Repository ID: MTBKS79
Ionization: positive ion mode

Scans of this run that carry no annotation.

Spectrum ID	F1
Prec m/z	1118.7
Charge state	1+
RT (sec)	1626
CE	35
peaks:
874.7:263
908.5:492
1008.7:584
1047.0:999
1086.8:325
1090.9:546
//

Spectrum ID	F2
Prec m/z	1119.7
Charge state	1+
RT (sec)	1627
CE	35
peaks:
649.3:288
682.4:255
794.7:165
981.6:292
989.0:735
1020.8:186
1087.5:999
1091.2:334
1091.9:157
//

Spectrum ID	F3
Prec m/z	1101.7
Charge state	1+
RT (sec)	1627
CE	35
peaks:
485.3:204
486.3:80
607.4:100
647.4:299
665.3:999
891.4:68
892.4:53
970.6:90
1043.4:214
1083.5:287
//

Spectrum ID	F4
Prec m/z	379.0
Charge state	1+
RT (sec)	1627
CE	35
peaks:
310.0:346
311.0:999
//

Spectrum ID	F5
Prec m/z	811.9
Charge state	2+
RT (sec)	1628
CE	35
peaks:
666.5:115
680.5:474
722.8:79
723.5:73
737.0:999
738.0:74
788.6:192
793.7:76
1164.7:74
1165.6:119
//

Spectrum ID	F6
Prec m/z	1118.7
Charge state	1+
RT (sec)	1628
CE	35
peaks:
666.0:445
722.4:240
794.7:999
833.7:422
893.5:251
984.6:984
1100.4:711
//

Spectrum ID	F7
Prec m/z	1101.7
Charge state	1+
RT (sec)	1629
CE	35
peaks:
485.2:153
486.3:65
504.3:60
607.2:81
647.3:281
665.3:999
891.5:79
970.5:67
1043.4:164
1083.5:294
//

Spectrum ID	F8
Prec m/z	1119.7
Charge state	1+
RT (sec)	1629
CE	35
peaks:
446.6:942
467.3:191
732.0:671
766.0:240
777.4:348
986.5:301
1058.7:999
1061.8:231
1075.4:205
1091.4:337
//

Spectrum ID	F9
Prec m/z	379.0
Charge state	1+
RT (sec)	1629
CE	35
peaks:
310.0:332
311.0:999
//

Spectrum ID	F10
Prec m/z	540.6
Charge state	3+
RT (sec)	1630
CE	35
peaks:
444.4:845
456.1:199
475.1:239
484.4:348
495.2:238
506.3:670
522.6:388
525.9:357
567.4:358
736.4:999
//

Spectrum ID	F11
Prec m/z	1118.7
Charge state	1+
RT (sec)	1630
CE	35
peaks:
614.0:246
649.4:509
762.6:999
863.7:106
866.7:386
956.1:879
973.7:539
1026.4:445
1086.7:307
//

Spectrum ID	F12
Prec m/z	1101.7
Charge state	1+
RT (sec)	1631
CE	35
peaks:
485.3:184
486.3:71
607.3:118
647.2:321
665.4:999
891.4:102
892.4:56
970.5:77
1043.3:156
1083.7:338
//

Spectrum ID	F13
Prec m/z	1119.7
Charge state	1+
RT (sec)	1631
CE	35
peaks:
443.3:712
566.4:387
763.4:398
830.2:999
939.6:336
971.3:446
985.0:396
989.1:476
1003.3:885
1075.6:398
//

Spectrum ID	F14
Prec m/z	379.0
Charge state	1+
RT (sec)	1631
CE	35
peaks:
310.0:309
311.0:999
//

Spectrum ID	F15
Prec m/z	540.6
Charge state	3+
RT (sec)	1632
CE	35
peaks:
258.8:148
310.4:388
368.5:164
446.3:162
492.1:495
497.2:351
522.3:311
736.3:999
737.2:146
1130.1:214
//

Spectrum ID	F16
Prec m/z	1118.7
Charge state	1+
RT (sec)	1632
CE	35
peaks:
666.4:333
792.1:103
949.1:999
956.5:210
964.3:409
1004.7:195
//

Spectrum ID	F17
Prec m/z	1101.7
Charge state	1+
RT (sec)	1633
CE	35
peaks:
485.3:190
486.2:79
607.2:90
647.3:277
665.2:999
891.5:55
892.3:81
970.5:76
1043.5:205
1083.7:291
//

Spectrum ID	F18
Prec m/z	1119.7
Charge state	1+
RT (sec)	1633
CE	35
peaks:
329.1:390
487.5:230
606.1:863
877.9:120
990.0:999
1062.7:352
1069.2:480
//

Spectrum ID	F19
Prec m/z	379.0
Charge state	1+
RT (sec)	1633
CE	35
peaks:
310.0:326
311.0:999
//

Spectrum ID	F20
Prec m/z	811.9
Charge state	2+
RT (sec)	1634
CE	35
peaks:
666.6:175
680.2:532
680.9:311
722.9:154
736.7:999
737.5:967
788.6:266
793.6:126
1165.5:229
1166.6:142
//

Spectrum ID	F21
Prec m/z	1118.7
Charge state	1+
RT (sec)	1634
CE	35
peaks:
668.3:212
747.6:438
749.7:336
1090.4:999
1101.0:129
1104.7:734
//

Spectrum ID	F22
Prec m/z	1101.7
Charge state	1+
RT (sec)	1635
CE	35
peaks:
339.2:48
485.3:166
486.2:87
607.3:89
647.3:294
665.3:999
892.4:59
970.6:60
1043.6:172
1083.6:285
//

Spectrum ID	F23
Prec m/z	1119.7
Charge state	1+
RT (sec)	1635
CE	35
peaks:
654.4:973
777.4:143
893.5:396
911.5:344
990.9:999
1055.6:430
1075.3:137
1084.9:184
1087.1:829
1101.9:569
//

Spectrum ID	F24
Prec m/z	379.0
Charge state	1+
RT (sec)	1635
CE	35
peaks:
310.0:313
311.0:999
//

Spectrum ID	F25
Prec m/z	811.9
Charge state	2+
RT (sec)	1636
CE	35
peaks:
666.2:67
680.2:304
680.9:167
722.8:77
737.0:999
737.9:102
788.5:185
802.3:56
1164.5:59
1165.5:129
//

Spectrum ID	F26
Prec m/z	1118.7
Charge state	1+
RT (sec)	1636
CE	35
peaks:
471.2:185
682.5:999
864.1:893
886.7:410
955.9:623
972.4:755
1100.3:544
//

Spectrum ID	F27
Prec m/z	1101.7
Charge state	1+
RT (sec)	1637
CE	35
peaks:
339.2:48
485.3:150
486.3:76
504.3:45
607.3:87
647.3:278
665.2:999
891.4:76
1043.3:190
1083.6:305
//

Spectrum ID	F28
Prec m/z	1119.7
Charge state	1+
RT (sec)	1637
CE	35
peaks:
534.2:999
763.7:787
935.3:518
945.1:294
1031.1:823
1092.4:518
//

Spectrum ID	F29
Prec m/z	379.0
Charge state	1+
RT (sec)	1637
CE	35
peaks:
310.1:391
311.0:999
//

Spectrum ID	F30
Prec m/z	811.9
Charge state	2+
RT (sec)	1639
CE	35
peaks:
666.2:71
680.5:404
723.2:128
737.0:999
738.0:109
788.6:166
793.8:92
1066.5:60
1164.5:61
1165.5:143
//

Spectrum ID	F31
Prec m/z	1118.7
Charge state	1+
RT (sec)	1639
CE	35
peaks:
506.2:293
747.1:219
840.1:271
875.2:170
938.2:130
1052.5:128
1086.7:999
1100.6:67
//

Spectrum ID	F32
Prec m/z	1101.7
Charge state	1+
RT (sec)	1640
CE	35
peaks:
339.2:53
485.3:165
486.2:69
504.2:49
607.3:111
647.3:338
665.2:999
892.4:53
1043.3:172
1083.5:320
//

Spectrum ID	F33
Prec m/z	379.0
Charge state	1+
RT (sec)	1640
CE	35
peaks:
309.9:301
310.9:999
//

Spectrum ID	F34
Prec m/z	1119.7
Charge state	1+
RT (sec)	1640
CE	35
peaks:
868.2:999
1008.3:476
1085.2:220
//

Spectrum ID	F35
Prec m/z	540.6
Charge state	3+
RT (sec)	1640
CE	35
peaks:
195.1:287
378.3:638
399.3:999
439.7:730
443.3:565
505.9:341
512.4:314
523.0:289
525.6:430
1066.4:315
//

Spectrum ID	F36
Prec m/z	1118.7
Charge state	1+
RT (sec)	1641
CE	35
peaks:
1032.1:999
1044.9:421
1074.6:338
//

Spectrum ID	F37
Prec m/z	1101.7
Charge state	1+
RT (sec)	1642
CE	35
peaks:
485.3:148
486.3:77
607.3:90
647.4:267
665.2:999
891.4:79
892.4:68
970.5:56
1043.4:232
1083.6:207
//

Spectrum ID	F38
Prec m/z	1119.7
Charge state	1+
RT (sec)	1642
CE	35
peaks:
609.1:166
649.4:250
957.1:360
962.7:135
969.6:142
1101.6:999
//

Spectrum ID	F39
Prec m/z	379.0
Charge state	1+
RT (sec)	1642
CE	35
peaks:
310.0:385
311.1:999
//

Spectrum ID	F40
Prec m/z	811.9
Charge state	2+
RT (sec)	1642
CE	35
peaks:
666.2:129
680.2:496
681.0:217
722.8:111
736.8:999
737.5:469
788.6:223
793.8:119
1165.6:202
1222.6:89
//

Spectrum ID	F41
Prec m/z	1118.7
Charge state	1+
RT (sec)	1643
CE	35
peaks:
651.9:573
766.2:758
876.4:974
909.6:363
992.7:421
1023.1:999
//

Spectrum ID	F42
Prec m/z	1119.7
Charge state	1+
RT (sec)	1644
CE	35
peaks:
666.4:137
785.0:999
910.7:459
956.4:425
962.5:760
963.8:318
977.6:621
1090.3:832
1101.7:693
//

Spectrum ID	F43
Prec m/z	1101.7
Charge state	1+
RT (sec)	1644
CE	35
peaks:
485.3:189
486.3:58
607.3:85
647.3:309
665.3:999
891.3:58
892.4:71
970.5:79
1043.4:197
1083.5:290
//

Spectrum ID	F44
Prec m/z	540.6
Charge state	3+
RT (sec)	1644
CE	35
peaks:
226.9:154
234.2:489
327.4:369
394.4:189
429.4:391
447.6:197
491.3:751
497.7:405
502.0:177
736.4:999
//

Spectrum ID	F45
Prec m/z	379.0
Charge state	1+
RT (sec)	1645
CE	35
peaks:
310.0:322
311.0:999
//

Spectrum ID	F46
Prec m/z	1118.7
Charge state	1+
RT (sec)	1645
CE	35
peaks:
486.0:303
648.7:999
743.1:758
763.4:143
967.7:216
982.4:566
986.8:576
1029.7:311
1097.4:373
//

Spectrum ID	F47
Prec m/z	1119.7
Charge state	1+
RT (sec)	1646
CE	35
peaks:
399.3:587
779.5:230
851.2:999
856.8:710
941.6:541
1021.1:227
1061.8:137
1092.0:442
1101.6:525
//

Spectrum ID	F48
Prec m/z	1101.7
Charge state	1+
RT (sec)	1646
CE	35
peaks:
339.3:89
485.4:182
607.2:98
647.3:353
665.3:999
891.2:74
892.4:90
970.4:79
1043.3:248
1083.6:349
//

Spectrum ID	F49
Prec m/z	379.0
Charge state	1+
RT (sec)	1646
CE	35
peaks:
310.0:342
311.0:999
//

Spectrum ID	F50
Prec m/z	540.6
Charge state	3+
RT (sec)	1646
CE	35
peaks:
310.3:945
341.3:801
404.8:667
442.1:741
453.4:659
482.2:464
493.4:475
512.1:497
700.8:999
752.5:827
//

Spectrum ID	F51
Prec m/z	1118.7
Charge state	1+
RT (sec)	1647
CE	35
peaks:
777.5:194
789.7:369
805.6:999
870.1:166
1030.7:222
1059.9:50
1101.8:122
//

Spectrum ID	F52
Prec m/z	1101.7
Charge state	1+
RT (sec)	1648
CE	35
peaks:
485.3:172
486.3:62
607.3:82
647.3:349
665.3:999
891.3:90
892.3:77
970.4:78
1043.4:183
1083.5:377
//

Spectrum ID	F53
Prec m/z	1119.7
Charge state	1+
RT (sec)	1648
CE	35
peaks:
639.3:535
745.7:471
763.3:960
777.4:409
913.3:614
921.4:631
963.7:773
1019.8:999
1076.0:233
1081.6:426
//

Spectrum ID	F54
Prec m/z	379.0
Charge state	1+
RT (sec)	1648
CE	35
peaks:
310.0:329
311.0:999
//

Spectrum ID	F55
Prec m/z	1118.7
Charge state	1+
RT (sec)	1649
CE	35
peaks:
614.4:361
668.2:177
703.3:195
708.9:342
887.5:674
1059.7:514
1078.1:999
1100.7:616
//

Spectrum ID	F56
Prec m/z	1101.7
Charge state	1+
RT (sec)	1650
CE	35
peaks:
339.2:71
485.3:224
486.3:70
607.3:88
647.3:342
665.2:999
892.5:73
970.5:56
1043.3:252
1083.6:350
//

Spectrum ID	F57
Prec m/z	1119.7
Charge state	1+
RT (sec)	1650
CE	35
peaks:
410.4:214
722.4:156
799.6:548
810.5:369
853.6:771
937.5:298
1006.5:742
1047.3:106
1088.2:999
1102.6:350
//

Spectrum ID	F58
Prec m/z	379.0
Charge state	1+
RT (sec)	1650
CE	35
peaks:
310.0:353
311.1:999
//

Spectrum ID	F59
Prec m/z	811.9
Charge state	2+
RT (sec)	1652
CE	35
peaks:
666.5:143
680.2:478
681.0:187
722.8:89
736.8:999
737.5:463
788.3:141
789.0:148
794.0:123
1165.5:199
//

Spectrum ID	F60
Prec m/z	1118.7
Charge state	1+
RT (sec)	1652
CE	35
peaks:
575.3:137
752.7:155
776.5:195
794.1:846
896.9:799
907.8:201
1002.1:999
1100.2:858
//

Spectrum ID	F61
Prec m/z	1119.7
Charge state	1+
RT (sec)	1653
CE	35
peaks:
739.4:216
833.8:807
921.9:357
990.6:653
1055.7:430
1057.6:838
1075.7:675
1087.1:999
1101.4:110
//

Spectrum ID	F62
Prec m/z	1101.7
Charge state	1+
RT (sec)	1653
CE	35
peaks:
339.2:62
485.3:209
486.3:101
607.3:69
647.2:225
665.3:999
891.4:65
970.5:77
1043.4:209
1083.5:240
//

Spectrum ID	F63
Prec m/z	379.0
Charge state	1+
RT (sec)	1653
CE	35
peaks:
310.0:317
311.0:999
//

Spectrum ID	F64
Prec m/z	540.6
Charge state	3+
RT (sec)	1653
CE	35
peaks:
379.1:588
409.1:987
471.0:563
479.0:999
496.9:774
512.8:447
522.3:529
701.3:666
736.3:769
745.1:806
//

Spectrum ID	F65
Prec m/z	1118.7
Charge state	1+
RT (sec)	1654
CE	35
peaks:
823.0:991
879.8:999
881.1:438
1002.8:334
1100.9:433
1101.6:596
//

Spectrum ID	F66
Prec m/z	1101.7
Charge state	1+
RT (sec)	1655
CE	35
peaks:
339.1:60
485.3:175
486.3:69
607.3:92
647.2:231
665.2:999
892.4:55
970.5:60
1043.4:182
1083.7:256
//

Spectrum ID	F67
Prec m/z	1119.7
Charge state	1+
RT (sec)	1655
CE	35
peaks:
590.1:236
713.0:116
907.0:208
941.6:999
962.3:138
1061.8:222
1069.2:738
//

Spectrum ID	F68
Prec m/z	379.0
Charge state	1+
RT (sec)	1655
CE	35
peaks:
310.0:337
310.9:999
//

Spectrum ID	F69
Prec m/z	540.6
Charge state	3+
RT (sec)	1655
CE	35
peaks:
206.4:166
354.9:117
360.9:104
505.3:106
509.5:239
513.3:117
516.4:105
522.3:245
680.0:268
736.5:999
//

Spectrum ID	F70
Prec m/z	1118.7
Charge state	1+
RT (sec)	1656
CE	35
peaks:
681.5:546
682.5:111
714.8:100
917.8:301
956.3:376
989.2:999
1045.4:315
1077.8:329
1099.9:684
1101.0:702
//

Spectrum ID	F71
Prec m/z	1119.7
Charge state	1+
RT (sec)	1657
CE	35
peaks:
795.0:256
898.7:458
910.5:74
953.8:128
990.2:235
1051.3:202
1104.2:999
//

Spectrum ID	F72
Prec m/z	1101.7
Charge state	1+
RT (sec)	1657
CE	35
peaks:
339.1:56
485.3:174
486.2:52
607.3:84
647.3:288
665.2:999
891.5:55
892.4:52
1043.4:188
1083.6:327
//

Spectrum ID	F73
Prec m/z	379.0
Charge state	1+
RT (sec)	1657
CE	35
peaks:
310.0:328
311.1:999
//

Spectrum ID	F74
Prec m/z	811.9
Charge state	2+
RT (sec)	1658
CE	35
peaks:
666.6:98
680.2:348
681.1:233
722.9:142
737.1:999
737.9:131
788.3:117
789.1:106
802.2:99
1165.6:134
//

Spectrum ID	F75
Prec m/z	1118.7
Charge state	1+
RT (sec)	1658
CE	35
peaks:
457.1:316
917.1:197
938.3:615
1074.9:999
1086.4:391
//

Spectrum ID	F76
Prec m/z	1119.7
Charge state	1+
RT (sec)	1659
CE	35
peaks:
1005.6:261
1076.8:999
//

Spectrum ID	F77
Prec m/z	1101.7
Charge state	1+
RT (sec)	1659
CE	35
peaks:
339.1:51
485.3:162
486.3:87
607.2:77
647.4:230
665.3:999
891.3:54
892.4:57
1043.4:200
1083.7:246
//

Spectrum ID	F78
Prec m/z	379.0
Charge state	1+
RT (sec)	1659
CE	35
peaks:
310.0:310
311.0:999
//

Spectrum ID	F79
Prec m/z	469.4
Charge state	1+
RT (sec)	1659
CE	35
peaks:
293.3:213
311.2:158
336.2:186
339.1:267
357.2:174
376.0:270
379.1:190
413.0:131
423.0:329
451.2:999
//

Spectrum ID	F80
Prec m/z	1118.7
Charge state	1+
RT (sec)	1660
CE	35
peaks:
409.8:585
448.3:396
583.3:762
681.3:227
751.3:628
860.3:938
1003.5:350
1041.6:458
1091.7:999
1099.0:915
//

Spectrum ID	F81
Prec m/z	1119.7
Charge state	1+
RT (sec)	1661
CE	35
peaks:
682.0:288
744.0:993
866.6:425
984.9:360
1020.4:363
1059.8:286
1084.1:964
1092.0:286
1101.7:999
1102.6:366
//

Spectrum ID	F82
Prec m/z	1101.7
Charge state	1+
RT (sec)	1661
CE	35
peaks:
339.2:54
485.2:141
486.2:47
607.3:84
647.2:295
665.2:999
892.3:77
970.4:58
1043.4:148
1083.6:238
//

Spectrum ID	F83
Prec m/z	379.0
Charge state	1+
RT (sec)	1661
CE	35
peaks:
310.0:315
311.0:999
//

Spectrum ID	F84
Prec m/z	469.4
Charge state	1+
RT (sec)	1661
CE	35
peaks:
247.4:318
295.3:324
336.4:300
376.1:311
428.2:399
435.3:504
445.9:418
451.4:999
452.2:276
460.6:360
//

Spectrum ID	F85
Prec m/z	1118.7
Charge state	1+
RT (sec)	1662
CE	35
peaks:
610.2:512
656.3:936
971.0:769
1091.5:999
1100.4:538
//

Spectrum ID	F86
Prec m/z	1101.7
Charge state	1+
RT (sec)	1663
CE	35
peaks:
485.2:179
486.2:68
607.4:97
647.3:299
665.2:999
891.3:68
892.4:58
970.6:73
1043.5:216
1083.5:293
//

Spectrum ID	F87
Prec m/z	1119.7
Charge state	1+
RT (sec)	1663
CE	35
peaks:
719.8:174
795.6:799
858.4:406
861.4:999
975.2:260
988.0:436
1009.5:612
1083.0:583
1100.8:560
//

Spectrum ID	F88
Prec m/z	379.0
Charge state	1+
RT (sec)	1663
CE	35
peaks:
310.0:312
311.0:999
//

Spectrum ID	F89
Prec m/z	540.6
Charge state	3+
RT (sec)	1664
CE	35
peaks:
268.0:102
382.0:98
399.4:111
408.3:88
435.9:134
459.6:85
492.2:159
523.0:189
527.7:221
736.4:999
//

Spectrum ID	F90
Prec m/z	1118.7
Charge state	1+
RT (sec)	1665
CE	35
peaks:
835.4:999
858.4:469
895.6:681
935.4:439
956.5:576
1032.3:274
1100.2:570
//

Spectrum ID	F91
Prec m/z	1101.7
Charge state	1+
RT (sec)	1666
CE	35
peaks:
339.2:62
485.3:154
486.2:87
607.2:112
647.3:268
665.3:999
891.4:72
970.5:56
1043.4:197
1083.6:274
//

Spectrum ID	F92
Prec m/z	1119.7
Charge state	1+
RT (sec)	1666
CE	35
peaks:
840.0:531
939.0:318
948.0:381
1000.6:473
1009.8:330
1014.5:338
1032.9:297
1072.2:465
1072.8:221
1091.8:999
//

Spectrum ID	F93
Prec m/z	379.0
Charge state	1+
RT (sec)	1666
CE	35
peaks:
310.0:326
311.0:999
//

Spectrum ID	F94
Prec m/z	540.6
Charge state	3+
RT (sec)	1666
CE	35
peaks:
276.3:387
374.0:366
406.3:529
512.1:477
515.6:380
518.8:638
522.6:999
523.4:496
736.1:625
1040.0:452
//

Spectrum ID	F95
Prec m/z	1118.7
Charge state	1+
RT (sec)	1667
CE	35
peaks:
567.3:226
649.5:999
763.4:578
791.8:161
953.7:285
//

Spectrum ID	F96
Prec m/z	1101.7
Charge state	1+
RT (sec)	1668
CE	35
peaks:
339.3:65
485.3:169
504.2:58
607.2:88
647.3:267
665.3:999
891.4:64
892.5:85
1043.4:208
1083.5:324
//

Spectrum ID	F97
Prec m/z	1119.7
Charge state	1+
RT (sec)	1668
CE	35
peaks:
358.4:353
583.5:136
730.6:310
811.1:766
828.1:152
940.4:535
1034.9:175
1047.9:318
1061.4:219
1091.8:999
//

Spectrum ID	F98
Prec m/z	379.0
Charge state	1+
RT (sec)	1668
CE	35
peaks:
310.0:360
311.0:999
//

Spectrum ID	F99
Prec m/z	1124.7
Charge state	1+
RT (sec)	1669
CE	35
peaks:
994.7:33
995.7:64
1038.7:36
1065.6:302
1066.7:999
1067.7:20
1096.7:47
1105.7:67
1106.6:256
//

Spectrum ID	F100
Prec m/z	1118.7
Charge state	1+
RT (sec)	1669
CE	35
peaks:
818.4:999
874.6:322
920.3:292
959.2:184
962.6:130
1060.8:164
//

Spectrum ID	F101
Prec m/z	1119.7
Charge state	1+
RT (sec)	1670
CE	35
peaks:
763.8:668
823.2:999
834.4:186
893.2:612
915.4:931
973.1:729
1031.1:817
1073.5:564
//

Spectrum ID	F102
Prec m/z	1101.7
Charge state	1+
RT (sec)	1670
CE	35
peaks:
485.3:157
486.2:79
514.4:46
607.2:101
647.3:276
665.3:999
891.4:66
892.4:46
1043.4:151
1083.7:308
//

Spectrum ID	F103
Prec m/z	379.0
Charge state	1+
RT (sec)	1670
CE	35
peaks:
310.0:324
311.0:999
//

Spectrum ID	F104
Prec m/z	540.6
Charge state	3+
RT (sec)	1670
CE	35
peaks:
327.3:326
448.2:402
467.4:260
494.3:265
506.0:312
512.2:644
523.4:999
527.4:719
680.5:819
736.2:610
//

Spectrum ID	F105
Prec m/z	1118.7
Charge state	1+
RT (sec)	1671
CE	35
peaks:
509.9:234
609.8:594
874.6:485
894.5:252
1072.2:728
1097.4:999
//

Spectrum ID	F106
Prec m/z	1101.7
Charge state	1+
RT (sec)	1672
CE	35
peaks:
485.1:139
486.3:86
607.3:74
647.3:234
665.2:999
891.4:60
892.4:69
970.4:55
1043.5:223
1083.6:248
//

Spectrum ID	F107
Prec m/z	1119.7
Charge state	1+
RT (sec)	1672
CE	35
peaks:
602.1:111
648.4:93
976.7:50
1005.5:193
1022.2:157
1039.0:138
1076.9:103
1098.8:65
1100.8:999
1102.2:260
//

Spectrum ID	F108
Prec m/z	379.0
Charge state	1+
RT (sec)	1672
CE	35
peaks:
310.1:451
310.9:999
//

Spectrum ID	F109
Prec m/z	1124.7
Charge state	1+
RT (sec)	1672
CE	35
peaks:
994.6:52
995.6:72
1037.9:21
1038.7:33
1065.6:673
1066.6:999
1095.7:25
1096.6:39
1105.7:156
1106.6:246
//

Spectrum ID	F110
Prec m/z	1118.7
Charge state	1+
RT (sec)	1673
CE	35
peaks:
475.4:195
529.4:182
663.3:546
667.4:296
700.0:778
909.6:323
956.4:115
962.1:333
967.1:999
1100.2:209
//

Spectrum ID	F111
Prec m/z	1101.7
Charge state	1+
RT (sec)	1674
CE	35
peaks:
339.3:60
485.3:183
486.2:63
607.3:82
647.3:301
665.3:999
891.4:59
892.3:74
1043.5:193
1083.6:273
//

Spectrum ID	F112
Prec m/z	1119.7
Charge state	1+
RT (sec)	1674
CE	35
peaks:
736.6:29
797.8:125
877.8:90
938.0:171
988.3:65
1000.7:173
1031.8:28
1095.3:999
1096.5:43
1102.4:113
//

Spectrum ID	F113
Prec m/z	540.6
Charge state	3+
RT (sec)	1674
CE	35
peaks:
283.4:353
294.3:246
310.3:245
361.3:407
408.5:293
495.2:513
525.3:787
680.2:412
736.5:999
810.5:320
//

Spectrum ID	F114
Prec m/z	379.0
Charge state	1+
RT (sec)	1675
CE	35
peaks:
310.0:295
311.0:999
//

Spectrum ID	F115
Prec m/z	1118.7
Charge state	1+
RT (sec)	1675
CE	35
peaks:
722.7:265
1046.4:364
1100.1:999
//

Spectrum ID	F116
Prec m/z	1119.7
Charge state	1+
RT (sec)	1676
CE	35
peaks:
645.9:617
653.7:480
654.4:225
668.0:205
840.5:230
959.1:999
1005.6:260
1061.8:301
1088.3:515
1101.8:462
//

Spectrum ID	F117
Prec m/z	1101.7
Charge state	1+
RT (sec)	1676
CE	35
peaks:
485.3:186
486.3:67
607.2:83
646.9:53
647.5:233
665.2:999
891.4:77
892.5:61
1043.4:173
1083.5:284
//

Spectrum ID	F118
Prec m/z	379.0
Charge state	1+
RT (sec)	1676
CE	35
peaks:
309.9:288
310.9:999
//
